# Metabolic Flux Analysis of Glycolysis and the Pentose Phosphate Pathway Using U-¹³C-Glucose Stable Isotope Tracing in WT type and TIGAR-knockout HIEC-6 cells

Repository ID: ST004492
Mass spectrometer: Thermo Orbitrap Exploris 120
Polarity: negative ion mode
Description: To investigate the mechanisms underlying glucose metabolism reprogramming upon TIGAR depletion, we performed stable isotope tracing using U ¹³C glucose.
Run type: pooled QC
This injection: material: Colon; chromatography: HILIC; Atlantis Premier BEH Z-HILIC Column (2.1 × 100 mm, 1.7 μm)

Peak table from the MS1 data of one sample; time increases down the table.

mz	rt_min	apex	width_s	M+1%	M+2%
833.137	4.54	1.1e5	2	28	-
747.088	4.54	9.7e4	3	23	-
521.083	4.54	8.5e4	3	16	-
603.086	4.54	8.1e4	3	21	-
997.144	4.54	7.8e4	3	36	-
534.037	4.54	7.6e4	4	-	-
855.119	4.54	6.9e4	2	-	-
937.122	4.54	5.4e4	2	-	-
616.040	4.54	4.4e4	3	-	-
773.116	4.54	4.0e4	2	-	-
594.058	4.54	3.8e4	3	46	-
685.089	4.54	3.4e4	3	-	-
757.067	4.54	3.4e4	3	-	-
675.063	4.54	3.1e4	3	-	-
676.061	4.54	3.1e4	3	61	-
973.183	4.54	2.8e4	3	74	-
891.099	4.54	2.7e4	2	-	-
843.114	4.54	2.7e4	2	-	-
887.134	4.54	2.7e4	2	54	-
926.112	4.54	2.5e4	2	-	-
475.057	4.54	2.5e4	3	-	-
1019.125	4.54	2.4e4	2	-	-
903.137	4.54	2.4e4	2	80	-
739.098	4.54	2.3e4	2	-	-
771.138	4.54	2.2e4	3	-	-
665.085	4.54	2.2e4	2	-	-
657.097	4.54	2.1e4	3	-	-
829.092	4.55	1.4e5	3	25	-
473.075	4.55	1.3e5	4	15	-
391.071	4.55	1.2e5	4	15	-
911.095	4.55	1.0e5	3	27	-
769.070	4.55	9.2e4	3	23	-
745.110	4.55	8.2e4	3	30	-
851.074	4.55	7.3e4	2	-	-
993.098	4.55	6.8e4	2	-	-
687.068	4.55	5.0e4	3	-	-
801.085	4.55	5.0e4	3	34	-
426.007	4.55	4.5e4	4	-	-
933.077	4.55	4.4e4	3	-	-
698.041	4.55	4.2e4	3	38	-
758.061	4.55	4.1e4	3	54	-
617.049	4.55	4.0e4	3	-	-
804.007	4.55	3.6e4	2	60	-
840.064	4.55	3.5e4	3	42	-
780.043	4.55	2.8e4	3	-	-
841.021	4.55	2.7e4	3	-	-
968.012	4.55	2.6e4	2	-	-
890.056	4.55	2.4e4	2	-	-
763.062	4.55	2.2e4	2	-	-
425.008	4.55	2.1e4	4	-	-
637.080	4.55	1.7e5	4	22	-
743.044	4.55	1.5e5	3	22	-
719.083	4.55	1.5e5	3	23	-
659.062	4.55	1.4e5	3	18	-
683.023	4.55	1.3e5	3	23	-
825.047	4.55	1.3e5	3	26	-
508.010	4.55	1.2e5	4	21	-
601.020	4.55	8.7e4	3	15	-
661.041	4.55	8.3e4	3	24	-
672.015	4.55	7.8e4	3	49	-
590.013	4.55	7.6e4	4	-	-
507.011	4.55	7.3e4	4	-	-
777.980	4.55	7.0e4	3	66	-
941.985	4.55	5.7e4	3	41	-
989.053	4.55	5.7e4	3	-	-
589.014	4.55	5.7e4	3	-	-
535.048	4.55	5.2e4	3	-	-
886.009	4.55	3.5e4	2	-	-
695.977	4.55	3.5e4	3	-	-
741.065	4.55	2.4e4	3	-	-
593.033	4.55	2.4e4	4	-	-
471.012	4.55	2.4e4	3	-	-
648.046	4.55	2.2e4	3	-	-
765.026	4.56	1.2e5	3	22	-
847.029	4.56	8.5e4	3	29	-
907.050	4.56	8.2e4	3	37	-
859.983	4.56	7.1e4	3	60	-
929.031	4.56	5.3e4	3	-	-
754.016	4.56	5.1e4	3	41	-
671.017	4.56	4.8e4	3	-	-
915.958	4.56	4.3e4	3	44	-
668.950	4.56	3.9e4	2	-	-
985.009	4.56	3.6e4	2	-	-
750.953	4.56	3.3e4	2	-	-
644.989	4.56	3.3e4	2	-	-
759.016	4.56	3.2e4	3	-	-
776.981	4.56	3.0e4	2	-	-
858.985	4.56	2.8e4	2	-	-
453.047	4.56	2.7e4	3	-	-
718.999	4.56	2.6e4	3	-	-
694.978	4.56	2.5e4	2	-	-
519.017	4.56	2.4e4	3	-	-
940.990	4.56	2.4e4	2	-	-
698.999	4.56	2.4e4	3	-	-
1023.987	4.56	2.3e4	2	-	-
801.005	4.56	2.2e4	2	-	-
553.014	4.56	2.2e4	2	-	-
836.014	4.56	2.1e4	3	-	-
574.992	4.57	1.6e5	6	16	-
738.999	4.57	1.6e5	4	17	-
399.979	4.57	1.1e5	5	-	-
821.001	4.57	1.1e5	3	25	-
715.038	4.57	1.0e5	5	28	-
563.986	4.57	7.3e4	4	34	-
751.952	4.57	6.4e4	3	49	-
903.005	4.57	6.3e4	3	-	-
645.989	4.57	5.8e4	3	43	-
509.023	4.57	5.7e4	3	-	-
833.955	4.57	5.6e4	3	51	-
398.981	4.57	5.5e4	4	-	-
696.989	4.57	5.4e4	3	-	-
669.950	4.57	5.1e4	3	46	-
562.988	4.57	4.9e4	3	-	-
427.019	4.57	4.3e4	3	-	-
672.971	4.57	3.5e4	4	-	-
727.991	4.57	3.2e4	3	30	-
400.978	4.57	2.8e4	4	-	-
754.971	4.57	2.6e4	3	-	-
590.968	4.57	2.5e4	4	-	-
926.967	4.57	2.4e4	4	-	-
714.954	4.57	2.4e4	3	-	-
649.009	4.57	2.3e4	3	-	-
844.961	4.57	2.2e4	5	-	-
410.987	4.58	1.6e5	4	10	-
480.985	4.58	1.4e5	4	-	-
492.989	4.58	9.5e4	6	14	-
680.956	4.58	2.2e4	4	-	-
762.959	4.58	2.2e4	4	-	-
914.098	4.59	1.2e5	4	29	-
750.979	4.59	1.1e5	3	14	-
832.983	4.59	9.8e4	2	14	-
914.985	4.59	7.0e4	2	-	-
918.143	4.59	6.6e4	2	26	-
727.018	4.59	6.4e4	3	-	-
586.972	4.59	6.3e4	4	-	-
649.060	4.59	6.0e4	3	-	-
730.177	4.59	5.7e4	3	25	-
567.056	4.59	4.8e4	3	-	-
731.063	4.59	4.7e4	2	-	-
996.101	4.59	4.6e4	3	-	-
1000.147	4.59	4.4e4	2	-	-
996.988	4.59	4.4e4	2	-	-
836.140	4.59	3.9e4	3	-	-
812.180	4.59	3.9e4	3	-	-
507.035	4.59	3.8e4	3	-	-
589.038	4.59	3.4e4	3	-	-
867.029	4.59	3.3e4	3	-	-
949.034	4.59	3.2e4	3	-	-
485.051	4.59	2.6e4	3	-	-
460.979	4.59	2.6e4	4	-	-
806.012	4.59	2.5e4	3	-	-
848.960	4.59	2.2e4	3	-	-
645.015	4.60	1.7e5	4	18	-
832.095	4.60	1.6e5	4	26	8
750.092	4.60	1.0e5	4	22	-
726.131	4.60	9.7e4	4	28	-
668.977	4.60	9.5e4	4	15	-
502.990	4.60	8.0e4	4	-	-
648.174	4.60	7.0e4	3	20	-
420.987	4.60	6.6e4	5	-	-
808.134	4.60	5.0e4	4	31	-
701.047	4.60	4.7e4	4	56	-
597.947	4.60	4.0e4	4	37	-
618.045	4.60	4.0e4	4	-	-
1008.081	4.60	3.9e4	4	-	-
584.993	4.60	3.8e4	4	-	-
724.009	4.60	3.5e4	4	-	-
700.048	4.60	3.4e4	4	-	-
783.050	4.60	3.4e4	4	51	-
844.074	4.60	3.2e4	3	-	-
515.943	4.60	2.9e4	4	-	-
566.171	4.60	2.8e4	4	-	-
504.969	4.60	2.6e4	4	-	-
438.997	4.60	2.6e4	4	-	-
690.955	4.60	2.1e4	4	-	-
925.191	4.61	1.3e5	4	30	-
983.234	4.61	1.2e5	3	37	11
820.113	4.61	1.0e5	4	25	12
597.061	4.61	7.7e4	4	29	-
823.273	4.61	7.4e4	3	34	-
841.209	4.61	6.4e4	3	-	-
515.058	4.61	6.4e4	4	29	-
843.188	4.61	6.1e4	3	28	-
905.276	4.61	5.8e4	3	32	-
741.270	4.61	5.7e4	3	24	-
536.042	4.61	4.5e4	4	-	-
504.263	4.61	4.5e4	4	32	-
678.092	4.61	4.4e4	3	-	-
926.077	4.61	4.3e4	3	-	-
668.089	4.61	4.1e4	4	-	-
679.063	4.61	3.9e4	4	37	-
619.044	4.61	3.9e4	4	63	-
902.115	4.61	3.8e4	3	-	-
987.278	4.61	3.7e4	3	-	-
454.039	4.61	3.5e4	3	-	-
596.974	4.61	3.3e4	3	-	-
1029.179	4.61	3.2e4	3	31	-
947.175	4.61	3.0e4	3	-	-
923.213	4.61	2.8e4	3	-	-
742.155	4.61	2.7e4	3	-	-
433.940	4.61	2.7e4	4	-	-
760.093	4.61	2.6e4	3	-	-
877.192	4.61	2.5e4	3	-	-
532.982	4.61	2.4e4	5	-	-
1023.166	4.61	2.3e4	3	-	-
824.158	4.61	2.3e4	3	-	-
831.207	4.61	1.5e5	3	30	-
934.306	4.61	1.4e5	3	33	-
532.094	4.61	1.3e5	3	16	-
677.204	4.61	1.1e5	3	26	-
913.209	4.61	1.1e5	3	32	-
595.202	4.61	1.0e5	3	23	-
770.301	4.61	1.0e5	3	27	-
995.213	4.61	9.4e4	3	26	-
759.207	4.61	9.1e4	3	30	-
712.140	4.61	8.8e4	3	55	-
428.109	4.61	8.7e4	3	-	-
1016.309	4.61	7.5e4	3	41	-
630.137	4.61	7.4e4	3	35	-
707.193	4.61	7.4e4	3	-	-
433.055	4.61	7.2e4	4	30	-
794.143	4.61	6.9e4	3	74	-
410.098	4.61	6.8e4	3	-	-
713.181	4.61	6.5e4	3	-	-
492.078	4.61	6.0e4	3	33	43
499.182	4.61	5.9e4	3	-	-
753.199	4.61	5.5e4	3	-	-
403.194	4.61	5.3e4	3	-	-
793.144	4.61	5.2e4	3	-	-
450.091	4.61	5.2e4	3	-	-
876.145	4.61	5.2e4	3	-	-
428.215	4.61	4.7e4	4	-	-
789.197	4.61	4.6e4	3	-	-
614.097	4.61	4.5e4	3	-	-
969.242	4.61	4.5e4	3	-	-
815.126	4.61	4.4e4	3	43	94
888.284	4.61	4.3e4	2	-	-
432.058	4.61	4.3e4	3	-	-
711.141	4.61	4.3e4	3	-	-
524.128	4.61	4.2e4	3	-	-
537.040	4.61	4.1e4	4	-	-
795.184	4.61	4.1e4	3	-	-
492.101	4.61	3.9e4	3	-	-
871.200	4.61	3.8e4	2	-	-
450.977	4.61	3.7e4	3	-	-
455.037	4.61	3.7e4	3	-	-
1027.403	4.61	3.6e4	2	-	-
887.239	4.61	3.5e4	3	-	-
806.277	4.61	3.4e4	3	-	-
596.088	4.61	3.4e4	3	-	-
835.201	4.61	3.4e4	3	-	-
998.372	4.61	3.3e4	2	-	-
631.178	4.61	3.3e4	3	-	-
970.290	4.61	3.0e4	2	-	-
958.148	4.61	2.9e4	3	-	-
853.192	4.61	2.9e4	2	-	-
899.116	4.61	2.8e4	4	38	-
493.215	4.61	2.7e4	3	-	-
917.203	4.61	2.6e4	3	-	-
1018.286	4.61	2.6e4	3	-	-
771.187	4.61	2.5e4	2	-	-
538.039	4.61	2.4e4	4	-	-
411.165	4.61	2.3e4	2	-	-
659.267	4.61	2.3e4	2	-	-
754.084	4.61	2.2e4	3	-	-
968.241	4.61	2.2e4	3	-	-
442.125	4.61	2.2e4	2	-	-
672.081	4.61	2.1e4	2	-	-
514.060	4.61	2.1e4	2	-	-
434.071	4.62	5.8e4	3	-	-
449.189	4.62	4.3e4	3	-	-
854.159	4.62	3.5e4	4	41	-
671.196	4.62	3.3e4	3	-	-
762.071	4.62	2.3e4	4	-	-
874.284	4.62	2.2e4	2	-	-
436.066	4.62	2.1e4	2	-	-
784.149	4.63	1.5e5	4	32	9
957.345	4.63	4.1e4	2	-	-
1028.256	4.63	2.8e4	2	83	-
423.165	4.63	2.5e4	2	-	-
782.246	4.64	1.4e5	2	30	-
526.029	4.64	1.2e5	3	15	-
608.033	4.64	1.1e5	3	15	-
607.147	4.64	1.1e5	3	16	-
864.249	4.64	8.1e4	2	-	-
444.026	4.64	7.7e4	3	-	-
689.150	4.64	6.7e4	3	29	-
946.253	4.64	6.3e4	3	-	-
701.129	4.64	6.0e4	2	-	-
700.244	4.64	5.0e4	2	-	-
877.116	4.64	5.0e4	2	-	-
783.131	4.64	5.0e4	2	-	-
771.151	4.64	4.7e4	2	75	-
827.268	4.64	4.4e4	2	-	-
525.146	4.64	3.6e4	2	-	-
806.132	4.64	3.5e4	4	-	-
713.997	4.64	2.9e4	6	-	-
722.225	4.64	2.8e4	2	-	-
959.123	4.64	2.7e4	2	-	-
886.235	4.64	2.6e4	3	-	-
796.000	4.64	2.5e4	2	-	-
619.126	4.64	2.3e4	2	-	-
664.064	4.64	2.1e4	3	-	-
571.051	4.65	9.9e4	3	-	-
653.054	4.65	8.2e4	3	-	-
690.035	4.65	7.1e4	3	-	-
652.169	4.65	7.1e4	3	-	-
735.056	4.65	6.4e4	3	-	-
734.172	4.65	5.6e4	3	-	-
402.016	4.65	5.2e4	3	-	-
922.139	4.65	5.0e4	2	-	-
816.175	4.65	3.8e4	3	-	-
489.048	4.65	3.5e4	2	-	-
1004.144	4.65	2.8e4	2	39	-
709.087	4.65	2.3e4	2	-	-
548.012	4.65	2.3e4	2	-	-
780.077	4.66	4.2e4	2	-	-
698.075	4.66	4.0e4	2	-	-
697.190	4.66	3.9e4	2	-	-
616.072	4.66	3.9e4	2	-	-
967.158	4.66	3.7e4	2	-	-
779.193	4.66	3.2e4	2	-	-
840.133	4.66	3.0e4	3	-	-
505.176	4.66	3.0e4	3	-	-
708.081	4.66	2.6e4	5	-	-
477.069	4.66	1.6e5	4	16	10
559.072	4.66	1.6e5	4	18	8
522.090	4.66	1.4e5	3	14	-
604.093	4.66	1.3e5	3	19	9
686.096	4.66	1.2e5	3	26	13
395.066	4.66	1.1e5	4	13	9
731.118	4.66	8.0e4	2	25	-
768.099	4.66	6.9e4	3	30	-
440.088	4.66	6.7e4	3	-	-
649.115	4.66	6.5e4	2	-	-
450.985	4.66	6.3e4	5	-	-
578.010	4.66	5.6e4	3	-	-
579.009	4.66	5.4e4	3	44	-
567.112	4.66	5.4e4	2	-	-
414.004	4.66	5.2e4	3	-	-
813.121	4.66	5.1e4	3	26	-
837.080	4.66	4.9e4	3	25	-
496.007	4.66	4.9e4	3	-	-
497.005	4.66	4.8e4	3	53	-
660.013	4.66	4.6e4	4	-	-
710.056	4.66	4.3e4	3	-	-
919.083	4.66	4.3e4	3	-	-
743.014	4.66	4.2e4	3	54	-
705.034	4.66	4.1e4	3	-	-
415.002	4.66	4.1e4	3	-	-
706.035	4.66	3.9e4	3	49	-
626.077	4.66	3.8e4	3	53	-
788.034	4.66	3.1e4	3	55	-
623.031	4.66	3.1e4	3	-	-
624.031	4.66	3.0e4	3	56	-
787.037	4.66	3.0e4	3	-	-
858.143	4.66	2.9e4	2	-	-
1001.089	4.66	2.8e4	3	53	-
882.101	4.66	2.8e4	2	-	-
417.049	4.66	2.7e4	4	-	-
964.104	4.66	2.7e4	3	-	-
542.027	4.66	2.5e4	2	-	-
541.028	4.66	2.4e4	2	-	-
392.022	4.66	2.3e4	2	-	-
641.079	4.67	9.6e4	2	-	-
723.078	4.67	9.0e4	4	22	10
533.987	4.67	7.4e4	4	39	-
451.983	4.67	7.4e4	4	-	-
792.059	4.67	7.0e4	3	19	-
532.988	4.67	6.6e4	5	-	-
874.062	4.67	5.7e4	3	22	-
661.012	4.67	5.1e4	3	51	-
665.035	4.67	5.1e4	5	-	-
742.015	4.67	4.3e4	3	-	-
499.052	4.67	4.2e4	4	-	-
956.068	4.67	3.6e4	4	-	-
452.981	4.67	3.2e4	4	-	-
1038.072	4.67	2.2e4	3	-	-
722.994	4.67	2.1e4	3	-	-
432.048	4.68	1.3e5	6	-	-
514.051	4.68	1.3e5	5	-	-
747.038	4.68	8.5e4	4	17	-
615.990	4.68	7.8e4	4	47	12
829.041	4.68	6.0e4	4	-	-
697.993	4.68	5.3e4	4	54	-
581.055	4.68	4.7e4	4	-	-
911.047	4.68	3.4e4	5	-	-
663.057	4.68	3.0e4	4	-	-
456.009	4.68	2.6e4	5	-	-
687.018	4.68	2.4e4	4	-	-
760.060	4.68	2.4e4	5	-	-
993.052	4.68	2.2e4	4	-	-
596.054	4.69	1.3e5	5	-	-
678.056	4.69	8.7e4	5	-	-
614.990	4.69	7.2e4	5	-	-
630.990	4.69	6.2e4	5	48	-
696.993	4.69	6.0e4	5	-	-
547.988	4.69	5.5e4	5	-	-
536.032	4.69	5.5e4	5	-	-
454.029	4.69	4.3e4	5	-	-
